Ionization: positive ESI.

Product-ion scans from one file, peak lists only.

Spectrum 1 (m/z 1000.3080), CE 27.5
137.023 [1]
213.055 [1]
287.055 [100]
288.057 [1]
577.118 [14]
595.144 [7]
885.207 [8]

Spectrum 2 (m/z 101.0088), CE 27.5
75.887 [3]
79.019 [6]
82.999 [7]
83.015 [8]
84.012 [5]
101.009 [100]

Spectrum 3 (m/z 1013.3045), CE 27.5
145.028 [1]
177.055 [1]
783.223 [1]
858.304 [1]
1013.304 [100]

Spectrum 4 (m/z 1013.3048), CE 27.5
177.055 [1]
783.217 [1]
1013.304 [100]

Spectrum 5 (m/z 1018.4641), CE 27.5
79.055 [4]
81.071 [4]
89.039 [12]
91.055 [2]
93.070 [3]
107.050 [3]
117.034 [10]
135.044 [22]
145.028 [15]
163.039 [100]
199.075 [2]
269.175 [12]
309.149 [3]
327.159 [2]
429.191 [2]
431.206 [8]
595.329 [2]
609.226 [2]
627.243 [3]
641.330 [5]
659.340 [3]
821.374 [3]

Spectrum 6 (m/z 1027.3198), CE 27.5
1027.320 [100]

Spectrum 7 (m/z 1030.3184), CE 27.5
137.023 [2]
213.055 [2]
287.055 [100]
288.058 [1]
577.118 [14]
625.155 [8]
915.217 [9]

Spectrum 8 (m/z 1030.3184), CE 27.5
137.023 [2]
213.055 [2]
287.055 [100]
288.058 [1]
577.118 [14]
625.155 [8]
915.217 [9]

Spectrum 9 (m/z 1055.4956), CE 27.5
239.068 [12]
347.125 [46]
547.230 [100]
548.231 [3]

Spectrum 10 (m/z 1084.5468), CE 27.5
79.055 [4]
81.070 [2]
89.039 [17]
93.070 [2]
95.050 [2]
95.086 [2]
107.049 [3]
117.034 [14]
135.044 [24]
145.028 [16]
163.039 [100]
173.059 [2]
199.075 [2]
309.148 [3]
327.159 [3]
335.258 [6]
447.200 [2]
497.289 [5]
627.242 [5]
707.414 [2]
725.424 [3]
887.456 [2]

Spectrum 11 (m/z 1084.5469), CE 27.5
79.055 [4]
81.070 [3]
89.039 [17]
91.055 [2]
93.070 [3]
95.050 [2]
95.086 [2]
107.049 [3]
117.034 [13]
135.044 [25]
145.028 [15]
163.039 [100]
173.059 [2]
199.075 [2]
309.148 [2]
327.159 [2]
335.258 [8]
497.290 [5]
627.243 [3]
707.414 [3]
725.424 [4]
887.456 [4]

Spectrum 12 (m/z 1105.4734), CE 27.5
98.976 [4]
112.992 [2]
116.987 [3]
131.002 [3]
149.013 [3]
158.998 [2]
177.007 [2]
184.075 [2]
269.106 [2]
317.178 [10]
335.190 [3]
359.117 [4]
385.135 [3]
401.130 [2]
553.273 [3]
647.201 [10]
853.412 [2]
881.438 [7]
897.436 [6]
925.425 [21]
943.438 [3]
1105.476 [100]

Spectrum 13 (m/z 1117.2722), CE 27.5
89.039 [32]
117.034 [19]
135.044 [33]
145.028 [19]
163.039 [100]
249.055 [5]
295.060 [5]
428.111 [6]
446.123 [8]
458.124 [5]
460.140 [5]
488.135 [15]
492.127 [7]
506.145 [7]
534.139 [6]
552.149 [9]
810.177 [5]
828.192 [14]
846.204 [10]
856.182 [7]
874.197 [54]
892.206 [13]

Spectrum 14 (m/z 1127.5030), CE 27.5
91.055 [2]
93.070 [1]
95.050 [1]
105.070 [1]
127.000 [4]
131.085 [1]
133.065 [1]
145.101 [1]
173.096 [2]
215.104 [1]
223.094 [4]
271.130 [11]
289.141 [2]
331.151 [9]
375.141 [100]
575.246 [33]

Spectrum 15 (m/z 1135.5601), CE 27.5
239.068 [10]
387.156 [67]
388.159 [1]
587.261 [100]
588.264 [3]

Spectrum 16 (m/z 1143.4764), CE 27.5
116.987 [1]
145.102 [1]
175.028 [2]
193.038 [1]
239.068 [3]
247.065 [2]
275.094 [1]
287.095 [3]
305.105 [2]
323.117 [1]
347.124 [6]
365.127 [2]
387.147 [5]
391.115 [100]
392.118 [2]
405.156 [4]
447.168 [3]
487.200 [2]
547.225 [3]
591.219 [48]

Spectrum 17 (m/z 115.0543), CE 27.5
65.039 [1]
67.030 [1]
69.071 [1]
70.066 [4]
74.931 [1]
80.058 [1]
89.039 [3]
115.054 [100]

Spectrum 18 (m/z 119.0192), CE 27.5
91.055 [24]
101.009 [21]
107.053 [6]
119.019 [100]

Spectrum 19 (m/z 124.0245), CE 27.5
82.998 [2]
101.009 [25]
110.048 [2]
119.019 [100]
120.020 [4]

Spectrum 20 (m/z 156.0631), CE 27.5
71.050 [18]
82.998 [2]
84.045 [3]
100.024 [3]
101.009 [36]
114.040 [4]
115.024 [9]
119.019 [100]
120.020 [3]
124.024 [5]
124.037 [32]
129.040 [2]
131.055 [10]
132.051 [20]
132.958 [2]
133.035 [20]
137.030 [22]
142.035 [41]
147.038 [4]
149.066 [8]
150.061 [9]
151.045 [5]

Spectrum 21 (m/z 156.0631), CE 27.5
71.050 [18]
82.998 [2]
84.045 [3]
100.024 [3]
101.009 [36]
114.040 [4]
115.024 [9]
119.019 [100]
120.020 [3]
124.024 [5]
124.037 [32]
129.040 [2]
131.055 [10]
132.051 [20]
132.958 [2]
133.035 [20]
137.030 [22]
142.035 [41]
147.038 [4]
149.066 [8]
150.061 [9]
151.045 [5]

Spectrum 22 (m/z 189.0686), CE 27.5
188.062 [1]
189.070 [100]

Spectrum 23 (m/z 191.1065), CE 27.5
79.055 [9]
81.071 [9]
91.055 [22]
93.070 [20]
95.050 [10]
105.070 [68]
107.086 [20]
117.070 [24]
119.086 [12]
121.065 [13]
121.101 [16]
130.078 [15]
131.086 [21]
133.065 [100]
133.101 [9]
135.081 [12]
145.101 [72]
147.080 [11]
149.096 [16]
163.112 [10]
173.096 [14]
191.105 [57]

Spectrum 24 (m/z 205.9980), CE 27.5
61.905 [6]
69.991 [18]
82.113 [7]
96.107 [6]
172.965 [6]
205.998 [100]

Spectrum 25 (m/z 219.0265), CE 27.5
67.282 [35]
70.633 [55]
98.976 [100]
177.721 [39]
197.242 [35]

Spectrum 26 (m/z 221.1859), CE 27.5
60.082 [5]
104.107 [100]
105.110 [1]

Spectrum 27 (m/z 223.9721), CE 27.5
70.068 [11]
94.930 [32]
118.012 [12]
223.971 [100]

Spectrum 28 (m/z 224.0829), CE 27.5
141.070 [1]
142.078 [1]
152.062 [3]
153.070 [14]
154.076 [1]
165.070 [1]
167.085 [9]
168.093 [18]
169.097 [1]
177.069 [1]
178.078 [3]
179.085 [5]
181.065 [33]
182.068 [1]
195.080 [28]
196.088 [24]
197.092 [1]
205.065 [1]
206.072 [1]
207.080 [3]
209.060 [5]
224.083 [100]

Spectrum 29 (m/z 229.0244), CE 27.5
56.966 [16]
70.066 [2]
84.056 [3]
98.976 [100]
101.009 [2]
116.986 [71]
119.019 [6]
134.996 [29]
142.086 [2]
152.997 [3]
153.007 [3]
154.005 [2]
159.008 [3]
171.008 [7]
172.015 [6]
182.023 [18]
183.031 [9]
200.034 [21]
201.042 [8]
205.023 [2]
215.021 [4]
218.044 [2]

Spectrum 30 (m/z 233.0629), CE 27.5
73.029 [1]
84.081 [2]
143.019 [2]
161.030 [3]
233.063 [100]
